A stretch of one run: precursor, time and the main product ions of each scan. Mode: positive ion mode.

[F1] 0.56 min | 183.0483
mass_to_charge = { 183.050,166.050,166.026,159.969,148.037,141.957,139.082,126.025,113.963,97.968 };
rel = { 0.63,0.26,0.10,1.00,0.35,0.55,0.09,0.10,0.25,0.48 };

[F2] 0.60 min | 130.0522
mass_to_charge = { 130.049,106.948,95.052,90.004,86.093,85.047,84.958,84.077,78.997 };
rel = { 1.00,0.17,0.29,0.25,0.26,0.18,0.24,0.24,0.30 };

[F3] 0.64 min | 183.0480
mass_to_charge = { 183.050,177.980,159.968,155.056,142.964,141.957,131.973,113.960,100.933,97.968 };
rel = { 0.62,0.09,1.00,0.11,0.08,0.63,0.23,0.14,0.10,0.60 };

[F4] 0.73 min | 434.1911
mass_to_charge = { 434.194,432.164,392.178,374.168,362.931,354.079,333.139,272.146,270.917,169.097 };
rel = { 1.00,0.17,0.10,0.15,0.09,0.11,0.14,0.12,0.09,0.17 };

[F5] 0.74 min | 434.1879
mass_to_charge = { 434.190,416.139,392.173,272.156,240.175,201.069,169.098,152.096,151.087,127.088 };
rel = { 1.00,0.08,0.09,0.07,0.07,0.15,0.09,0.07,0.07,0.07 };

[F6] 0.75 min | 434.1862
mass_to_charge = { 434.187,392.170,382.203,374.159,369.173,355.917,222.116,202.067,183.117,140.911 };
rel = { 1.00,0.11,0.09,0.19,0.12,0.10,0.09,0.18,0.12,0.09 };

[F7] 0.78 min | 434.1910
mass_to_charge = { 434.194,366.217,350.317,304.338,289.176,266.113,264.115,218.099,201.068,169.092 };
rel = { 1.00,0.05,0.05,0.05,0.06,0.05,0.05,0.07,0.13,0.10 };

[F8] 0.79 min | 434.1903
mass_to_charge = { 434.190,416.185,392.181,374.164,305.261,271.163,258.982,237.167,201.072,169.096 };
rel = { 1.00,0.06,0.07,0.08,0.07,0.06,0.05,0.06,0.06,0.10 };

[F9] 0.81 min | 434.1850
mass_to_charge = { 434.189,417.160,392.188,323.162,306.111,267.181,219.052,184.143,161.144,127.084 };
rel = { 1.00,0.08,0.07,0.16,0.11,0.07,0.08,0.09,0.07,0.12 };

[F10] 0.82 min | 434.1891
mass_to_charge = { 434.188,392.181,373.200,348.140,336.857,326.215,257.203,249.088,220.934,127.090 };
rel = { 1.00,0.16,0.11,0.07,0.07,0.08,0.09,0.10,0.09,0.08 };

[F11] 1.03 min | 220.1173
mass_to_charge = { 220.119,218.114,217.104,213.079,202.113,184.094,167.988,152.967,135.091,90.055 };
rel = { 1.00,0.09,0.10,0.14,0.10,0.20,0.11,0.11,0.09,0.17 };

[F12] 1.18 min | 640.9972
mass_to_charge = { 627.030,602.049,543.562,509.453,480.069,466.065,375.995,362.843,332.100,166.011 };
rel = { 0.69,0.89,0.75,0.94,1.00,0.75,0.83,0.81,0.78,1.00 };

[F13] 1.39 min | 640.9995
mass_to_charge = { 641.004,620.644,604.039,432.279,394.833,346.992,331.220,306.991,270.954,257.982 };
rel = { 1.00,0.60,0.48,0.57,0.38,0.38,0.47,0.43,0.40,0.38 };

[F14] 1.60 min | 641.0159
mass_to_charge = { 622.030,618.880,565.728,554.063,542.002,498.297,491.416,398.129,350.808,275.002 };
rel = { 1.00,0.65,0.76,0.57,0.78,0.59,0.68,0.54,0.49,0.59 };

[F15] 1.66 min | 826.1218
mass_to_charge = { 733.845,698.839,637.082,623.027,622.031,542.315,449.408,398.973,205.095,188.068 };
rel = { 0.10,0.13,0.08,0.12,1.00,0.09,0.11,0.12,0.34,0.13 };

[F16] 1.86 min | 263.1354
mass_to_charge = { 263.135,261.129,244.933,241.006,220.901,214.997,182.080,166.994,123.092,109.097 };
rel = { 0.29,1.00,0.04,0.04,0.05,0.04,0.05,0.06,0.05,0.06 };

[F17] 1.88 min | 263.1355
mass_to_charge = { 263.136,261.130,256.837,219.085,200.036,156.890,122.069 };
rel = { 0.33,1.00,0.03,0.04,0.03,0.03,0.06 };

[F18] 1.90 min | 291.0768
mass_to_charge = { 291.079,289.089,235.048,221.067,203.059,181.039,177.041,160.994,159.076,112.036 };
rel = { 0.59,1.00,0.10,0.10,0.16,0.10,0.15,0.10,0.10,0.11 };

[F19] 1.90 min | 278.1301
mass_to_charge = { 278.131,276.110,231.093,218.917,208.094,169.027,167.008,166.085,163.029,145.014 };
rel = { 1.00,0.38,0.21,0.26,0.16,0.18,0.24,0.18,0.19,0.18 };

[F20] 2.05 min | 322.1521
mass_to_charge = { 322.153,304.147,303.141,272.254,172.148,171.029,164.072 };
rel = { 0.22,0.08,1.00,0.04,0.03,0.03,0.05 };

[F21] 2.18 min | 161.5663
mass_to_charge = { 145.020,140.054,139.981,139.051,126.045,119.000,117.980,117.036,100.989,82.981 };
rel = { 0.25,0.16,0.39,1.00,0.24,0.24,0.24,0.40,0.21,0.15 };

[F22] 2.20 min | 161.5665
mass_to_charge = { 153.056,148.056,145.018,143.000,139.052,135.049,126.043,118.997,117.037,108.030 };
rel = { 0.08,0.42,0.21,0.10,1.00,0.07,0.52,0.16,0.15,0.07 };

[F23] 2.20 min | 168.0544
mass_to_charge = { 168.055,148.054,147.036,146.043,139.051,128.981,126.042,113.036,108.954,84.958 };
rel = { 1.00,0.07,0.05,0.17,0.17,0.08,0.07,0.07,0.05,0.33 };

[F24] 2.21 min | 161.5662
mass_to_charge = { 145.019,139.051,126.046,126.015,121.041,117.038,113.033,104.030,95.023,91.052 };
rel = { 0.19,1.00,0.55,0.09,0.10,0.22,0.18,0.16,0.10,0.09 };

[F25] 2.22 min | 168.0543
mass_to_charge = { 168.054,155.040,148.056,145.017,139.051,126.045,124.023,117.037,114.970,84.961 };
rel = { 1.00,0.02,0.06,0.06,0.17,0.17,0.02,0.04,0.03,0.11 };

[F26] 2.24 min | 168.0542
mass_to_charge = { 168.054,155.049,148.052,146.041,139.054,138.992,126.044,117.039,104.029,84.959 };
rel = { 1.00,0.06,0.15,0.12,0.31,0.04,0.18,0.05,0.05,0.07 };

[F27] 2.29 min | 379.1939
mass_to_charge = { 379.194,377.141,362.179,361.149,303.013,269.931,252.085,193.095,173.126,125.028 };
rel = { 1.00,0.21,0.08,0.30,0.07,0.08,0.09,0.09,0.07,0.07 };

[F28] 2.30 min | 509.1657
mass_to_charge = { 509.168,488.257,349.192,336.006,327.198,290.939,278.118,239.091,221.057,193.041 };
rel = { 1.00,0.10,0.14,0.09,0.09,0.10,0.09,0.16,0.10,0.09 };

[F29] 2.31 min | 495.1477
mass_to_charge = { 495.146,493.260,493.208,449.264,433.205,375.200,328.938,327.135,281.849,195.034 };
rel = { 1.00,0.09,0.11,0.08,0.08,0.11,0.10,0.10,0.08,0.07 };

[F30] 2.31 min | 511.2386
mass_to_charge = { 511.237,509.165,407.219,350.190,349.193,345.049,239.087,239.045,145.097,136.073 };
rel = { 0.33,1.00,0.06,0.07,0.08,0.06,0.06,0.06,0.06,0.05 };

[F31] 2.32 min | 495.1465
mass_to_charge = { 495.146,493.166,395.193,375.193,342.265,317.174,312.127,272.010,154.984,100.952 };
rel = { 1.00,0.10,0.06,0.06,0.05,0.05,0.05,0.06,0.06,0.05 };

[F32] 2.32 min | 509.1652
mass_to_charge = { 509.165,489.242,453.047,349.177,337.018,274.957,265.078,174.123,136.075,84.043 };
rel = { 1.00,0.06,0.09,0.07,0.07,0.07,0.07,0.06,0.12,0.06 };

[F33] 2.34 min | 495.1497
mass_to_charge = { 495.150,493.261,493.213,385.177,376.200,375.201,295.706,238.037,199.146,142.940 };
rel = { 1.00,0.06,0.05,0.06,0.14,0.12,0.09,0.07,0.05,0.14 };

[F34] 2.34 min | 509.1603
mass_to_charge = { 509.163,503.161,480.218,429.170,419.954,394.123,300.016,198.084,188.090,131.012 };
rel = { 1.00,0.09,0.10,0.16,0.10,0.14,0.09,0.09,0.08,0.10 };

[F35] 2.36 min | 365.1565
mass_to_charge = { 365.158,363.163,182.083 };
rel = { 1.00,0.50,0.02 };

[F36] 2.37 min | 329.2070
mass_to_charge = { 327.201,283.174,239.147,221.140,178.118,177.112,134.088,133.085,90.062,89.059 };
rel = { 0.91,0.06,0.04,0.07,0.05,0.35,0.10,1.00,0.07,0.97 };

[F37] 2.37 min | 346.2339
mass_to_charge = { 344.229,329.205,328.205,327.201,221.138,177.112,134.089,133.085,90.062,89.059 };
rel = { 0.06,0.05,0.27,1.00,0.05,0.20,0.04,0.45,0.04,0.47 };

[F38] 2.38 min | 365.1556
mass_to_charge = { 365.156,363.162,305.158 };
rel = { 0.81,1.00,0.08 };

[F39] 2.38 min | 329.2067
mass_to_charge = { 327.201,283.174,239.147,221.138,178.116,177.112,134.089,133.085,90.062,89.059 };
rel = { 0.90,0.07,0.07,0.07,0.05,0.39,0.10,1.00,0.05,0.94 };

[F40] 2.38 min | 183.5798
mass_to_charge = { 181.035,163.030,161.066,159.967,145.013,141.957,139.054,126.044,97.967,95.951 };
rel = { 0.09,0.28,1.00,0.07,0.13,0.13,0.26,0.31,0.07,0.06 };

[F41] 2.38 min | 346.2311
mass_to_charge = { 344.227,329.207,328.204,327.201,221.139,183.078,177.111,134.089,133.086,89.059 };
rel = { 0.04,0.04,0.29,1.00,0.04,0.05,0.19,0.05,0.40,0.44 };

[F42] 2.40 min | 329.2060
mass_to_charge = { 327.201,283.173,239.150,221.138,178.116,177.112,134.087,133.085,90.062,89.059 };
rel = { 0.99,0.08,0.05,0.08,0.06,0.34,0.12,1.00,0.10,0.85 };

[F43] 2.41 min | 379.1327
mass_to_charge = { 379.131,377.142,321.130,320.145,319.135,313.201,291.107,277.097,251.079,207.055 };
rel = { 0.70,1.00,0.05,0.07,0.14,0.04,0.04,0.12,0.04,0.03 };

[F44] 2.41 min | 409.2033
mass_to_charge = { 409.208,407.188,392.187,391.196,365.146,349.129,340.911,207.051,164.081,76.017 };
rel = { 1.00,0.09,0.04,0.24,0.08,0.05,0.04,0.04,0.04,0.04 };

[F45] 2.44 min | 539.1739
mass_to_charge = { 539.174,537.168,495.031,439.251,419.225,306.191,290.879,275.104,260.158,169.027 };
rel = { 1.00,0.06,0.05,0.05,0.11,0.06,0.05,0.05,0.06,0.05 };

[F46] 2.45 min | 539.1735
mass_to_charge = { 539.176,422.752,420.254,419.227,417.938,402.001,285.010,244.131,200.134,131.088 };
rel = { 1.00,0.06,0.07,0.30,0.08,0.09,0.06,0.07,0.07,0.06 };

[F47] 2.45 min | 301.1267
mass_to_charge = { 301.124,255.034,242.821,229.121,200.858,183.116,171.113,118.087,116.064,86.094 };
rel = { 1.00,0.07,0.08,0.07,0.09,0.10,0.09,0.06,0.07,0.06 };

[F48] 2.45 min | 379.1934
mass_to_charge = { 379.193,377.144,359.119,347.163,319.975,319.140,257.051,213.911,177.106,117.057 };
rel = { 0.58,1.00,0.11,0.11,0.11,0.18,0.13,0.11,0.11,0.11 };

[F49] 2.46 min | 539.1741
mass_to_charge = { 539.173,465.040,437.236,423.041,419.227,243.117,199.117,180.129,140.064,87.043 };
rel = { 1.00,0.05,0.06,0.04,0.15,0.04,0.05,0.05,0.09,0.05 };

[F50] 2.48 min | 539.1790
mass_to_charge = { 539.176,449.930,439.232,419.224,377.139,312.145,239.083,195.058,140.071,123.090 };
rel = { 1.00,0.11,0.13,0.10,0.09,0.10,0.09,0.08,0.10,0.10 };

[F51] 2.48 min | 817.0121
mass_to_charge = { 622.016,423.994,422.998,422.005,420.998,420.007,419.001,417.499,238.985,221.016 };
rel = { 0.04,0.06,0.28,0.09,0.84,0.21,1.00,0.05,0.16,0.09 };

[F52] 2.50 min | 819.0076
mass_to_charge = { 462.888,422.997,422.003,421.002,420.008,418.999,271.043,240.984,238.984,221.019 };
rel = { 0.05,0.18,0.16,1.00,0.13,0.89,0.07,0.09,0.11,0.08 };

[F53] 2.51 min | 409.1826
mass_to_charge = { 409.184,407.187,399.021,374.309,347.142,319.131,305.078,293.076,213.075,211.090 };
rel = { 1.00,0.24,0.01,0.01,0.01,0.01,0.01,0.01,0.01,0.01 };

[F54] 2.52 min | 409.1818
mass_to_charge = { 409.184,407.189,349.185 };
rel = { 0.92,1.00,0.13 };

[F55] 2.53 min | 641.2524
mass_to_charge = { 372.232,371.227,271.031,177.112,156.010,133.085,89.059 };
rel = { 0.17,1.00,0.14,0.12,0.11,0.24,0.16 };

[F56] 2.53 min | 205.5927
mass_to_charge = { 189.043,183.077,163.025,161.065,148.055,145.017,143.001,139.052,126.044,119.003 };
rel = { 0.23,1.00,0.12,0.71,0.05,0.22,0.05,0.21,0.09,0.06 };

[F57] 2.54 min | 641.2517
mass_to_charge = { 372.230,371.227,271.032,177.113,156.010,133.085,89.059 };
rel = { 0.15,1.00,0.13,0.12,0.11,0.22,0.13 };

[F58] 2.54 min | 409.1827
mass_to_charge = { 409.187,407.188,349.183 };
rel = { 0.13,1.00,0.12 };

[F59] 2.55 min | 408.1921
mass_to_charge = { 408.192,351.187,350.185,349.184 };
rel = { 1.00,0.02,0.10,0.53 };

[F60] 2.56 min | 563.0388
mass_to_charge = { 482.267,481.259,411.114,295.032,294.012,293.013,287.088,271.030,213.123,156.012 };
rel = { 0.15,0.35,0.05,0.05,0.20,1.00,0.05,0.16,0.05,0.07 };

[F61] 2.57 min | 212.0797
mass_to_charge = { 212.080,183.075,169.069,162.065,161.064,148.069,147.041,139.052,133.101,131.084 };
rel = { 1.00,0.42,0.08,0.09,0.22,0.09,0.16,0.21,0.09,0.09 };

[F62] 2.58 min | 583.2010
mass_to_charge = { 583.201,484.071,483.275,463.260,385.150,323.910,209.111,194.954,177.111,175.103 };
rel = { 1.00,0.07,0.07,0.13,0.07,0.07,0.06,0.07,0.06,0.07 };

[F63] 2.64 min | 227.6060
mass_to_charge = { 207.054,205.091,189.041,183.078,181.037,174.071,163.028,161.065,145.018,139.051 };
rel = { 0.43,1.00,0.30,0.46,0.07,0.10,0.16,0.52,0.17,0.15 };

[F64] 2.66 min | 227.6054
mass_to_charge = { 207.055,206.093,205.090,189.041,183.078,163.029,161.064,145.016,139.051,100.989 };
rel = { 0.19,0.04,1.00,0.20,0.28,0.19,0.48,0.22,0.07,0.04 };

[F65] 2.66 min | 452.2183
mass_to_charge = { 452.219,394.212,393.208 };
rel = { 1.00,0.12,0.47 };

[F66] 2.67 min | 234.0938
mass_to_charge = { 234.094,205.091,204.073,203.085,196.087,189.045,183.078,161.065,152.062,125.031 };
rel = { 1.00,0.27,0.07,0.08,0.09,0.10,0.31,0.19,0.11,0.07 };

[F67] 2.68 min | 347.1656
mass_to_charge = { 347.167,345.149,308.002,269.097,255.110,177.002,166.996,136.878,135.027,87.063 };
rel = { 1.00,0.26,0.04,0.04,0.08,0.05,0.05,0.05,0.05,0.04 };

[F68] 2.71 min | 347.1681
mass_to_charge = { 347.167,345.117,329.152,293.145,287.164,287.099,231.111,207.860,186.122,165.065 };
rel = { 1.00,0.05,0.06,0.05,0.05,0.05,0.06,0.07,0.06,0.07 };

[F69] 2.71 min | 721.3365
mass_to_charge = { 721.336,636.377,483.196,465.790,463.281,421.027,395.163,383.146,341.128,115.030 };
rel = { 1.00,0.19,0.10,0.11,0.13,0.10,0.11,0.11,0.10,0.11 };

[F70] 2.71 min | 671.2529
mass_to_charge = { 671.248,627.916,582.024,571.324,551.307,401.085,269.786,245.069,229.093,178.137 };
rel = { 1.00,0.10,0.11,0.18,0.15,0.09,0.09,0.09,0.15,0.10 };

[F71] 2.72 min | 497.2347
mass_to_charge = { 497.236,495.241,495.177,495.131,393.222,349.206,331.037,284.188 };
rel = { 1.00,0.34,0.01,0.01,0.01,0.01,0.01,0.01 };

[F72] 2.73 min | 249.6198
mass_to_charge = { 233.069,227.104,207.055,205.089,189.043,183.078,174.070,163.031,161.065,145.016 };
rel = { 0.34,1.00,0.46,0.19,0.36,0.21,0.18,0.15,0.28,0.24 };

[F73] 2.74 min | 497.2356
mass_to_charge = { 497.235,495.241,494.270,277.093,233.074,216.982 };
rel = { 1.00,0.28,0.01,0.01,0.01,0.01 };

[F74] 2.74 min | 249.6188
mass_to_charge = { 233.070,227.104,207.054,205.091,189.042,183.078,163.028,161.064,145.017,89.058 };
rel = { 0.69,1.00,0.56,0.41,0.56,0.41,0.27,0.39,0.32,0.14 };

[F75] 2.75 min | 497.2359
mass_to_charge = { 497.238,495.241,438.237,437.236 };
rel = { 0.53,1.00,0.04,0.12 };

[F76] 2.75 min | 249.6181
mass_to_charge = { 233.069,227.104,207.055,205.092,189.043,183.079,181.035,161.065,145.016,139.053 };
rel = { 0.74,1.00,0.72,0.45,0.41,0.32,0.12,0.38,0.36,0.13 };

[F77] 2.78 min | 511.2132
mass_to_charge = { 511.217,509.222,452.215,451.216,409.174,393.199,263.015 };
rel = { 0.61,1.00,0.03,0.23,0.03,0.05,0.04 };

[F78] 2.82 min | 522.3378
mass_to_charge = { 522.337,520.333,505.311,504.309,503.306,271.130,221.138,177.112,133.085,89.059 };
rel = { 0.05,0.86,0.05,0.24,1.00,0.08,0.08,0.22,0.55,0.54 };

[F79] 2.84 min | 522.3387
mass_to_charge = { 520.332,505.311,504.310,503.306,271.129,265.163,221.137,177.112,133.085,89.059 };
rel = { 0.89,0.06,0.24,1.00,0.05,0.05,0.09,0.23,0.51,0.51 };

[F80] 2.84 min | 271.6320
mass_to_charge = { 251.082,249.116,233.070,207.055,196.086,189.043,183.077,163.027,161.065,145.017 };
rel = { 0.36,1.00,0.39,0.36,0.20,0.30,0.21,0.19,0.38,0.22 };

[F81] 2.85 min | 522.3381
mass_to_charge = { 522.336,520.333,505.310,504.309,503.307,309.190,221.137,177.111,133.085,89.059 };
rel = { 0.05,0.86,0.07,0.22,1.00,0.04,0.08,0.23,0.46,0.42 };

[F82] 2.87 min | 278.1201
mass_to_charge = { 256.101,249.118,227.102,205.089,204.067,203.076,183.074,181.067,174.073,168.051 };
rel = { 0.56,0.43,0.47,0.35,0.53,1.00,0.40,0.62,0.46,0.63 };

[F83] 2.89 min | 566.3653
mass_to_charge = { 566.364,564.359,549.341,548.336,547.332,221.136,177.111,133.085,89.059,87.044 };
rel = { 0.06,1.00,0.04,0.17,0.66,0.04,0.17,0.44,0.43,0.04 };

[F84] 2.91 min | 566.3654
mass_to_charge = { 566.363,564.359,549.335,548.336,547.333,293.145,221.138,177.112,133.086,89.059 };
rel = { 0.06,1.00,0.03,0.17,0.65,0.03,0.04,0.17,0.42,0.39 };

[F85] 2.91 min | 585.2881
mass_to_charge = { 585.288,583.293 };
rel = { 1.00,0.23 };

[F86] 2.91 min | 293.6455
mass_to_charge = { 277.095,271.132,251.079,249.116,233.069,218.101,207.053,189.043,163.029,145.018 };
rel = { 0.52,1.00,0.56,0.27,0.58,0.27,0.46,0.32,0.31,0.32 };

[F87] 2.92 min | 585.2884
mass_to_charge = { 585.289,583.294,526.292,525.286 };
rel = { 0.52,1.00,0.04,0.08 };

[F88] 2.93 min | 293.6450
mass_to_charge = { 277.096,271.130,251.080,240.112,233.070,207.053,196.086,189.045,174.073,161.065 };
rel = { 0.34,1.00,0.47,0.24,0.68,0.34,0.27,0.32,0.22,0.23 };

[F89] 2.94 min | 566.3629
mass_to_charge = { 566.370,564.360,549.340,548.336,547.332,221.137,177.112,134.090,133.086,89.059 };
rel = { 0.06,1.00,0.05,0.15,0.66,0.04,0.18,0.04,0.35,0.34 };

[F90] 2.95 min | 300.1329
mass_to_charge = { 300.135,193.134,189.035,183.086,168.055,162.967,161.064,146.042,138.032,89.060 };
rel = { 1.00,0.10,0.08,0.18,0.14,0.09,0.08,0.14,0.08,0.14 };

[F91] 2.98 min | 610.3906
mass_to_charge = { 610.389,608.386,592.362,591.359,221.138,177.111,133.085,89.059,87.043 };
rel = { 0.07,1.00,0.13,0.47,0.04,0.14,0.28,0.31,0.03 };

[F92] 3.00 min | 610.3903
mass_to_charge = { 610.391,608.386,592.362,591.359,221.139,177.111,133.085,89.059,87.044 };
rel = { 0.06,1.00,0.13,0.43,0.04,0.12,0.32,0.34,0.03 };

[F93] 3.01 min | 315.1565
mass_to_charge = { 315.157,293.145,277.096,271.132,251.082,233.069,207.051,189.042,163.027,89.059 };
rel = { 1.00,0.09,0.05,0.05,0.05,0.09,0.05,0.06,0.04,0.05 };

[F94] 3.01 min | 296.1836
mass_to_charge = { 199.135,177.114,155.098,146.092,133.085,124.080,111.071,102.070,89.059,80.054 };
rel = { 0.08,0.22,0.39,0.10,0.89,0.18,0.10,0.09,1.00,0.17 };

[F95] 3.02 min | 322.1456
mass_to_charge = { 322.145,276.168,183.078,181.069,177.047,168.050,147.066,146.042,138.031,89.949 };
rel = { 1.00,0.13,0.21,0.20,0.37,0.15,0.14,0.20,0.19,0.19 };

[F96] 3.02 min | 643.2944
mass_to_charge = { 643.293,641.505,641.296,640.986,640.404,583.293,540.303,535.156,441.011,219.079 };
rel = { 1.00,0.11,0.96,0.09,0.09,0.16,0.07,0.07,0.08,0.07 };

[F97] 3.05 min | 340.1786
mass_to_charge = { 340.179,338.670,338.174,337.670,255.144,188.109,144.077,134.087,133.080,89.059 };
rel = { 1.00,0.02,0.06,0.01,0.01,0.01,0.01,0.01,0.01,0.01 };

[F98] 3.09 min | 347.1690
mass_to_charge = { 347.169,345.658,337.092,225.128,161.001,158.975,149.085,144.082,104.087,89.056 };
rel = { 1.00,0.04,0.05,0.04,0.05,0.05,0.04,0.05,0.04,0.04 };

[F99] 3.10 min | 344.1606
mass_to_charge = { 344.159,262.120,249.127,234.095,227.101,188.096,182.055,151.071,103.077,89.060 };
rel = { 1.00,0.12,0.11,0.12,0.15,0.11,0.12,0.12,0.16,0.51 };

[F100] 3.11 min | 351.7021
mass_to_charge = { 221.137,210.119,188.102,177.112,175.093,166.090,144.077,133.085,90.063,89.059 };
rel = { 0.10,0.23,0.30,0.31,0.06,0.49,0.36,0.63,0.05,1.00 };

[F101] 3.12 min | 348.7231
mass_to_charge = { 340.210,221.137,199.128,188.105,177.111,166.090,155.098,144.077,133.086,89.059 };
rel = { 0.12,0.16,0.13,0.10,0.29,0.27,0.11,0.12,0.79,1.00 };

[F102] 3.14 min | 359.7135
mass_to_charge = { 351.201,337.171,233.068,210.116,188.104,177.112,166.090,144.077,133.085,89.059 };
rel = { 0.38,0.28,0.16,0.22,0.53,0.33,0.43,0.41,0.74,1.00 };

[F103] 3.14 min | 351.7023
mass_to_charge = { 221.136,210.117,188.101,177.111,166.089,144.078,134.088,133.085,90.062,89.059 };
rel = { 0.12,0.08,0.29,0.20,0.47,0.53,0.10,0.55,0.10,1.00 };

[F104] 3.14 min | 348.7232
mass_to_charge = { 221.137,199.124,188.103,177.112,166.089,155.099,144.077,133.085,124.080,89.059 };
rel = { 0.19,0.10,0.12,0.37,0.26,0.21,0.26,0.66,0.10,1.00 };

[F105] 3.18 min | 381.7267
mass_to_charge = { 373.213,233.066,232.130,210.117,188.103,177.112,166.089,144.077,133.085,89.059 };
rel = { 0.47,0.13,0.20,0.24,0.41,0.29,0.42,0.34,0.70,1.00 };

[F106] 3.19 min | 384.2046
mass_to_charge = { 384.205,382.197,381.699,210.117,188.102,177.109,166.089,144.077,133.085,89.059 };
rel = { 1.00,0.03,0.06,0.03,0.03,0.02,0.05,0.03,0.07,0.09 };

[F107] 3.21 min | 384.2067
mass_to_charge = { 384.205,382.196,381.700,373.722,373.218,175.096,166.090,144.077,133.085,89.060 };
rel = { 1.00,0.04,0.09,0.04,0.02,0.02,0.07,0.05,0.07,0.07 };

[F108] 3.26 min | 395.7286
mass_to_charge = { 232.131,210.111,188.102,177.111,166.088,151.068,144.077,133.085,89.058,87.043 };
rel = { 0.23,0.14,0.42,0.43,0.51,0.12,0.80,0.63,1.00,0.15 };

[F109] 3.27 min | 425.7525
mass_to_charge = { 417.742,417.240,232.130,210.115,188.103,177.111,166.089,144.075,133.085,89.059 };
rel = { 0.32,0.64,0.28,0.20,0.32,0.37,0.32,0.32,0.92,1.00 };

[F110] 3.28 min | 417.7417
mass_to_charge = { 254.147,221.138,210.117,188.102,177.113,166.090,144.077,133.086,90.062,89.059 };
rel = { 0.05,0.07,0.10,0.22,0.21,0.32,0.29,0.45,0.06,1.00 };

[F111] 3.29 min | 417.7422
mass_to_charge = { 232.130,221.139,210.116,188.103,177.112,166.090,144.076,133.085,89.059,87.043 };
rel = { 0.12,0.14,0.31,0.34,0.28,0.41,0.45,0.52,1.00,0.16 };

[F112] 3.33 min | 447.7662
mass_to_charge = { 439.758,439.256,428.258,232.129,210.114,188.105,177.112,166.089,133.087,89.059 };
rel = { 0.34,0.70,0.27,0.35,0.26,0.46,0.37,0.32,0.77,1.00 };

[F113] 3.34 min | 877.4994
mass_to_charge = { 877.503,875.521,874.554,873.545,585.747,533.196,508.353,243.132,90.065,89.059 };
rel = { 1.00,0.01,0.04,0.04,0.01,0.01,0.01,0.01,0.01,0.02 };

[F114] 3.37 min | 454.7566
mass_to_charge = { 453.176,446.745,437.224,217.112,195.093,188.099,177.112,133.084,103.039,89.059 };
rel = { 0.81,0.74,0.62,0.63,0.60,0.91,0.65,1.00,0.97,1.00 };

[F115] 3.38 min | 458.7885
mass_to_charge = { 457.235,450.274,221.138,188.103,177.113,166.090,144.077,133.085,124.081,89.058 };
rel = { 0.20,0.13,0.33,0.24,0.43,0.30,0.14,0.86,0.14,1.00 };

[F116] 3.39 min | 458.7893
mass_to_charge = { 457.237,221.136,210.118,199.128,188.105,177.112,166.089,155.099,133.086,89.059 };
rel = { 0.32,0.24,0.32,0.29,0.25,0.54,0.43,0.18,0.93,1.00 };

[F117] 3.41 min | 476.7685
mass_to_charge = { 476.770,475.243,472.285,468.254,265.161,177.113,144.079,133.084,103.039,89.061 };
rel = { 0.20,0.22,0.24,0.30,0.24,0.45,0.21,1.00,0.66,0.60 };

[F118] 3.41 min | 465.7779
mass_to_charge = { 303.140,261.128,221.140,177.111,166.090,144.075,133.087,103.035,89.059,87.042 };
rel = { 0.18,0.21,0.13,0.40,0.13,0.25,1.00,0.29,0.63,0.18 };

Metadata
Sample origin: Homo sapiens
MS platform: maXis impact HD
Preparation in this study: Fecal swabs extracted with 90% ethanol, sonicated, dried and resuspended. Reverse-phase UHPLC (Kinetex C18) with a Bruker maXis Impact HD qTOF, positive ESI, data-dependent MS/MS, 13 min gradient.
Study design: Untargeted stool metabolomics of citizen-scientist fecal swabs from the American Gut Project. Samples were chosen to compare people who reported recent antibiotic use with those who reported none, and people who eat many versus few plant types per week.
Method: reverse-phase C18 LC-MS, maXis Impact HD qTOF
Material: stool (fecal swab)
Extract: 90% ethanol-water
Data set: American Gut Phase 1 - Metabolomics
